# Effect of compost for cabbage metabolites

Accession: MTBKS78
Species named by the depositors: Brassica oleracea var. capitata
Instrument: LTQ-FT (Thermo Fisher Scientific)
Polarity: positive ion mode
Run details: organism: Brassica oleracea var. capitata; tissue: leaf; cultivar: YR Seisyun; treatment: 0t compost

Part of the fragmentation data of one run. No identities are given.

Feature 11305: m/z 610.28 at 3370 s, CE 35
Abundant (over 30%): 397.26 448.22. Less abundant (5 to 30%): 195.15 236.13 365.24 366.27 368.21 398.25 436.13 449.25 577.29 578.34. Low abundance (up to 5%): 592.31.

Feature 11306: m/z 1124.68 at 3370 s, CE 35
Abundant (over 30%): 1065.67 1066.64. Less abundant (5 to 30%): 994.57 995.63 1105.70 1106.66.

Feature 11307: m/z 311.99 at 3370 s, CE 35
Abundant (over 30%): 246.07 248.07 269.89 284.01. Less abundant (5 to 30%): 176.95 203.93 205.99 210.18 211.08 245.24 247.14 283.20.

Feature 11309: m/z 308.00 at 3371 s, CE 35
Abundant (over 30%): 244.08 265.97 280.06. Less abundant (5 to 30%): 175.00 202.08 208.00 209.13 245.16.

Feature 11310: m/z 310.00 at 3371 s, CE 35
Abundant (over 30%): 246.11 267.93 282.01. Less abundant (5 to 30%): 202.03 204.05 208.14 209.13 244.09 245.14 247.08. Low abundance (up to 5%): 177.12.

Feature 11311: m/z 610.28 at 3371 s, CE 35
Abundant (over 30%): 397.21 398.25 448.24 449.28. Less abundant (5 to 30%): 195.11 236.12 365.32 366.21 368.20 436.14 437.29 577.28 578.33. Low abundance (up to 5%): 369.23.

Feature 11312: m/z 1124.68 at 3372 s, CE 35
Abundant (over 30%): 1065.63 1066.64. Less abundant (5 to 30%): 995.69 1105.66 1106.67. Low abundance (up to 5%): 994.54 1096.70.

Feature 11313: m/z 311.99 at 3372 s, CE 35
Abundant (over 30%): 246.14 270.07 284.02. Less abundant (5 to 30%): 177.07 203.99 206.11 211.07 247.17 248.09 269.31 283.01. Low abundance (up to 5%): 210.13 245.22.

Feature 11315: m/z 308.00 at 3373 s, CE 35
Abundant (over 30%): 244.03 266.01 279.98. Less abundant (5 to 30%): 175.07 202.03 208.04 209.08 245.16.

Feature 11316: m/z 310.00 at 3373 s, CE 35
Abundant (over 30%): 244.03 246.12 268.05 282.00. Less abundant (5 to 30%): 177.10 202.09 204.02 208.07 209.08 247.06. Low abundance (up to 5%): 245.06.

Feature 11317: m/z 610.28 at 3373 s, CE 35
Abundant (over 30%): 397.25 448.21. Less abundant (5 to 30%): 195.19 236.17 365.27 368.15 398.25 436.22 449.30 577.30 578.25.

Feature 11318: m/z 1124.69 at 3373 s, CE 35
Abundant (over 30%): 1065.65 1066.62. Less abundant (5 to 30%): 994.52 1105.66 1106.67. Low abundance (up to 5%): 995.58 1095.75.

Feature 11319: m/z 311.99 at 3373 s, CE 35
Abundant (over 30%): 246.08 248.06 269.98 284.01. Less abundant (5 to 30%): 177.00 204.11 206.04 210.10 211.11 245.23 247.07 269.16 283.23. Low abundance (up to 5%): 249.16.

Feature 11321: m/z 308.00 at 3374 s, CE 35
Abundant (over 30%): 244.04 265.90 279.98. Less abundant (5 to 30%): 175.08 202.09 208.12 209.15 245.16.

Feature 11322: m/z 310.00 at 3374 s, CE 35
Abundant (over 30%): 246.08 268.04 281.96. Less abundant (5 to 30%): 177.11 202.06 204.12 209.18 244.07 245.07 247.12. Low abundance (up to 5%): 208.06.

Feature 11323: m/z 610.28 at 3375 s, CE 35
Abundant (over 30%): 397.22 448.23. Less abundant (5 to 30%): 195.12 236.23 365.23 368.13 398.25 436.18 449.23 577.23 578.35. Low abundance (up to 5%): 366.20.

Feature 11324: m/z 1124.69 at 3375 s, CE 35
Abundant (over 30%): 1065.66 1066.64. Less abundant (5 to 30%): 994.65 995.71 1105.70 1106.71. Low abundance (up to 5%): 1038.64 1095.67.

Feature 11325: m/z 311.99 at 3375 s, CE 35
Abundant (over 30%): 246.04 248.04 269.93 284.02. Less abundant (5 to 30%): 177.03 204.03 205.99 211.15 247.08 283.12. Low abundance (up to 5%): 210.12.

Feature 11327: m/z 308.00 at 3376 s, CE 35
Abundant (over 30%): 244.07 265.95 280.01. Less abundant (5 to 30%): 175.07 202.02 208.11 209.07 245.05.

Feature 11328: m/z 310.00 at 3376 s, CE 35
Abundant (over 30%): 246.09 267.98 282.02. Less abundant (5 to 30%): 177.09 202.08 204.13 209.10 244.06 245.09 247.11. Low abundance (up to 5%): 208.15 211.17.

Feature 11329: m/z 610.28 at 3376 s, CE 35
Abundant (over 30%): 397.28 448.21. Less abundant (5 to 30%): 195.22 236.18 365.26 368.20 398.35 436.29 449.25 577.29 578.27. Low abundance (up to 5%): 366.22.

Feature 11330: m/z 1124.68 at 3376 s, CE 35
Abundant (over 30%): 1065.64 1066.64. Less abundant (5 to 30%): 994.55 995.69 1105.68 1106.63. Low abundance (up to 5%): 1096.65.

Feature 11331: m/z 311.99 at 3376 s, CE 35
Abundant (over 30%): 246.11 248.08 269.98 284.06. Less abundant (5 to 30%): 177.01 204.02 205.99 210.09 211.20 247.14 283.09. Low abundance (up to 5%): 245.19 268.93.

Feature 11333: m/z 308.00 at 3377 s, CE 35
Abundant (over 30%): 244.07 265.88 279.98. Less abundant (5 to 30%): 175.01 202.00 208.14 209.12 245.13.

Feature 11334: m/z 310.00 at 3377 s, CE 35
Abundant (over 30%): 246.11 267.93 281.97. Less abundant (5 to 30%): 176.85 202.02 204.00 209.10 244.04 245.28 247.18. Low abundance (up to 5%): 208.11.

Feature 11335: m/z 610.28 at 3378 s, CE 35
Abundant (over 30%): 397.23 448.19 449.21. Less abundant (5 to 30%): 195.17 236.15 365.20 366.22 368.13 398.30 436.17 577.28 578.26. Low abundance (up to 5%): 592.27.

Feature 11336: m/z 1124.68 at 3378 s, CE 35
Abundant (over 30%): 1065.65 1066.67. Less abundant (5 to 30%): 994.59 995.61 1105.67 1106.68. Low abundance (up to 5%): 1038.69 1095.62.

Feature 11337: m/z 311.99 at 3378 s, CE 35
Abundant (over 30%): 246.11 248.05 269.96 283.98. Less abundant (5 to 30%): 177.08 204.03 205.99 210.05 211.15 247.09 283.02. Low abundance (up to 5%): 249.14.

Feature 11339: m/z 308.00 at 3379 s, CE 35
Abundant (over 30%): 244.07 265.97 280.02. Less abundant (5 to 30%): 174.98 202.04 208.13 209.17 245.12.

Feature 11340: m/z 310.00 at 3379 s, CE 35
Abundant (over 30%): 246.06 268.04 281.94. Less abundant (5 to 30%): 177.05 202.02 203.98 208.17 209.14 244.09 245.14 247.12. Low abundance (up to 5%): 267.31.
